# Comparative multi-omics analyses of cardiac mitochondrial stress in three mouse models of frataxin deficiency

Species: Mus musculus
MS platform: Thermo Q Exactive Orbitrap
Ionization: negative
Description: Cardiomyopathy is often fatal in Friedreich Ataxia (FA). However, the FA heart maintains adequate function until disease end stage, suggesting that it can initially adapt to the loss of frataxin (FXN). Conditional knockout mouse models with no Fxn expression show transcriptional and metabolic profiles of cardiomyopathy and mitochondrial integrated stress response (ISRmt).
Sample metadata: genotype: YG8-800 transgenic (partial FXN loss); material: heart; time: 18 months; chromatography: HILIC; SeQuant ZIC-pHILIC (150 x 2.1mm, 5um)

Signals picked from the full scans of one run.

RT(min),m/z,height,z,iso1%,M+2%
2.82,297.074,2.8e4,-,-,-
2.84,225.113,2.2e5,1,12,-
2.84,127.113,9.9e4,-,-,-
2.84,109.029,5.4e4,-,-,-
2.84,498.289,5.4e4,-,-,-
2.84,357.086,3.7e4,-,-,-
2.84,260.096,2.5e4,-,-,-
2.86,169.087,9.3e4,-,-,-
2.86,195.030,7.7e4,-,-,-
2.86,241.574,4.9e4,-,-,-
2.86,118.041,2.2e4,-,-,-
2.86,329.176,2.2e4,-,-,-
2.88,193.050,2.3e5,-,-,-
2.88,239.048,9.6e4,-,-,-
2.88,236.096,8.2e4,-,-,-
2.88,387.192,6.6e4,-,-,-
2.88,163.076,3.6e4,-,-,-
2.90,187.097,3.0e5,1,12,-
2.90,365.210,1.7e5,1,19,22
2.90,358.187,1.6e5,1,18,-
2.90,277.156,1.0e5,-,-,-
2.90,345.228,1.0e5,-,-,-
2.90,153.022,9.8e4,-,-,-
2.90,392.229,7.7e4,-,-,-
2.90,411.237,7.6e4,-,-,-
2.90,168.103,5.7e4,-,-,-
2.90,165.019,4.0e4,-,-,-
2.90,483.151,3.9e4,-,-,-
2.90,112.015,3.7e4,-,-,-
2.90,167.108,3.4e4,-,-,-
2.90,163.004,2.6e4,-,-,-
2.90,357.192,2.3e4,-,-,-
2.90,253.144,2.2e4,-,-,-
2.93,369.228,1.2e5,1,25,-
2.93,199.097,1.0e5,-,-,-
2.93,328.249,8.2e4,-,-,-
2.93,371.244,8.0e4,-,-,-
2.93,227.129,7.4e4,-,-,-
2.93,201.150,6.4e4,-,-,-
2.93,234.064,6.1e4,-,-,-
2.93,183.103,6.1e4,-,-,-
2.93,125.097,5.9e4,-,-,-
2.93,197.118,5.8e4,-,-,-
2.93,170.082,5.1e4,-,-,-
2.93,341.197,5.1e4,-,-,-
2.93,229.144,4.9e4,-,-,-
2.93,387.239,3.5e4,-,-,-
2.93,383.208,3.4e4,-,-,-
2.93,247.072,3.0e4,-,-,-
2.93,197.082,2.6e4,-,-,-
2.93,213.077,2.2e4,-,-,-
2.95,199.134,2.7e5,-,-,-
2.95,325.202,2.5e5,1,18,-
2.95,274.075,2.5e5,-,-,-
2.95,289.166,1.7e5,-,-,-
2.95,201.113,1.6e5,-,-,-
2.95,213.113,1.5e5,-,-,-
2.95,401.156,1.4e5,-,-,-
2.95,211.098,1.2e5,-,-,-
2.95,512.268,1.1e5,1,34,-
2.95,127.076,1.1e5,-,-,-
2.95,149.988,8.3e4,-,-,-
2.95,245.139,8.1e4,-,-,-
2.95,199.061,8.0e4,-,-,-
2.95,185.028,6.6e4,-,-,-
2.95,414.196,6.3e4,-,-,-
2.95,257.139,5.3e4,-,-,-
2.95,148.040,4.8e4,-,-,-
2.95,155.035,4.5e4,-,-,-
2.95,215.092,4.5e4,-,-,-
2.95,329.161,4.3e4,-,-,-
2.95,301.202,4.0e4,-,-,-
2.95,385.223,3.6e4,-,-,-
2.95,153.103,3.5e4,-,-,-
2.95,167.071,3.5e4,-,-,-
2.95,231.124,3.4e4,-,-,-
2.95,227.093,3.3e4,-,-,-
2.95,314.209,3.2e4,-,-,-
2.95,313.202,2.9e4,-,-,-
2.95,359.208,2.6e4,-,-,-
2.95,300.193,2.5e4,-,-,-
2.95,153.092,2.4e4,-,-,-
2.95,179.057,2.3e4,-,-,-
2.95,409.223,2.2e4,-,-,-
2.95,88.988,2.1e4,-,-,-
2.97,122.072,1.8e5,-,-,-
2.97,343.212,1.6e5,1,26,-
2.97,287.150,1.6e5,-,-,-
2.97,257.114,8.3e4,-,-,-
2.97,155.071,7.9e4,-,-,-
2.97,173.082,7.6e4,-,-,-
2.97,154.063,5.1e4,-,-,-
2.97,305.173,4.5e4,-,-,-
2.97,263.140,4.5e4,-,-,-
2.97,416.211,3.8e4,-,-,-
2.97,442.224,3.5e4,-,-,-
2.97,238.128,2.4e4,-,-,-
2.99,207.012,9.8e4,-,-,-
2.99,289.129,3.5e4,-,-,-
2.99,232.065,3.4e4,-,-,-
2.99,205.108,3.4e4,-,-,-
2.99,390.250,2.9e4,-,-,-
3.01,187.134,1.4e5,-,-,-
3.01,228.160,1.4e5,-,-,-
3.01,194.906,5.9e4,-,-,-
3.01,289.024,4.0e4,-,-,-
3.01,264.980,2.4e4,-,-,-
3.01,145.077,2.4e4,-,-,-
3.03,317.160,4.4e4,-,-,-
3.03,149.010,4.2e4,-,-,-
3.06,356.103,1.0e5,-,-,-
3.06,168.005,5.3e4,-,-,-
3.06,296.082,3.8e4,-,-,-
3.06,332.059,2.8e4,-,-,-
3.08,112.980,9.8e4,-,-,-
3.08,229.156,9.2e4,-,-,-
3.12,112.982,1.8e5,-,-,-
3.12,112.981,1.5e5,-,-,-
3.12,112.978,2.9e4,-,-,-
3.12,285.126,2.5e4,-,-,-
3.15,234.981,2.1e4,-,-,-
3.17,170.944,1.0e5,-,-,-
3.17,152.978,6.4e4,-,-,-
3.19,194.988,2.0e5,-,-,-
3.19,248.960,1.6e5,-,-,-
3.19,101.981,5.8e4,-,-,-
3.19,257.969,4.3e4,-,-,-
3.19,103.976,3.7e4,-,-,-
3.19,101.002,2.8e4,-,-,-
3.21,165.055,6.0e4,-,-,-
3.21,172.941,3.1e4,-,-,-
3.23,112.981,2.0e5,-,-,-
3.23,119.039,2.3e4,-,-,-
3.26,246.992,2.5e5,1,7,-
3.26,112.990,2.0e5,-,-,-
3.26,112.989,1.9e5,-,-,-
3.26,153.056,2.7e4,-,-,-
3.26,287.002,2.5e4,-,-,-
3.28,113.017,7.0e4,-,-,-
3.30,122.025,1.6e5,-,-,-
3.30,182.046,3.6e4,-,-,-
3.30,334.133,3.0e4,-,-,-
3.34,431.047,2.4e4,-,-,-
3.37,205.035,6.7e4,-,-,-
3.37,243.124,4.5e4,-,-,-
3.37,275.150,3.3e4,-,-,-
3.39,109.000,5.7e4,-,-,-
3.39,181.062,3.9e4,-,-,-
3.39,241.012,2.8e4,-,-,-
3.41,188.939,2.6e4,-,-,-
3.41,168.005,2.2e4,-,-,-
3.43,121.041,1.7e5,1,8,-
3.43,209.990,6.8e4,-,-,-
3.43,151.008,2.5e4,-,-,-
3.43,164.891,2.4e4,-,-,-
3.45,118.904,1.5e5,-,-,-
3.45,116.907,1.5e5,-,-,-
3.45,160.897,8.1e4,-,-,-
3.45,162.894,7.7e4,-,-,-
3.45,120.901,5.5e4,-,-,-
3.48,155.017,1.5e5,-,-,-
3.50,262.929,2.4e4,-,-,-
3.54,180.926,3.2e4,-,-,-
3.57,304.078,5.8e4,-,-,-
3.57,151.009,2.6e4,-,-,-
3.57,74.962,2.1e4,-,-,-
3.59,301.104,1.1e5,-,-,-
3.59,92.928,6.3e4,-,-,-
3.59,156.965,3.6e4,-,-,-
3.61,241.083,1.8e5,1,11,-
3.61,277.059,1.8e5,1,15,33
3.63,189.113,1.2e5,-,-,-
3.63,300.181,4.9e4,-,-,-
3.66,149.988,8.4e4,-,-,-
3.68,174.023,3.2e4,-,-,-
3.70,168.066,2.3e4,-,-,-
3.72,183.926,1.3e5,-,-,-
3.72,220.887,7.5e4,-,-,-
3.72,222.884,4.9e4,-,-,-
3.72,185.923,4.0e4,-,-,-
3.75,119.039,2.3e4,-,-,-
3.75,273.134,2.1e4,-,-,-
3.79,149.947,2.6e4,-,-,-
3.81,214.145,2.7e4,-,-,-
3.86,188.986,1.2e5,-,-,-
3.86,235.093,2.7e4,-,-,-
3.86,211.072,2.6e4,-,-,-
3.88,175.072,1.2e5,-,-,-
3.88,171.012,4.5e4,-,-,-
3.90,109.000,5.3e4,-,-,-
3.90,163.025,3.5e4,-,-,-
3.95,151.008,2.7e4,-,-,-
3.97,119.947,2.2e5,-,-,-
3.99,109.000,5.4e4,-,-,-
4.02,150.042,3.6e4,-,-,-
4.02,109.034,2.5e4,-,-,-
4.04,164.035,8.3e4,-,-,-
4.04,94.925,4.2e4,-,-,-
4.04,121.031,3.5e4,-,-,-
4.04,138.988,2.5e4,-,-,-
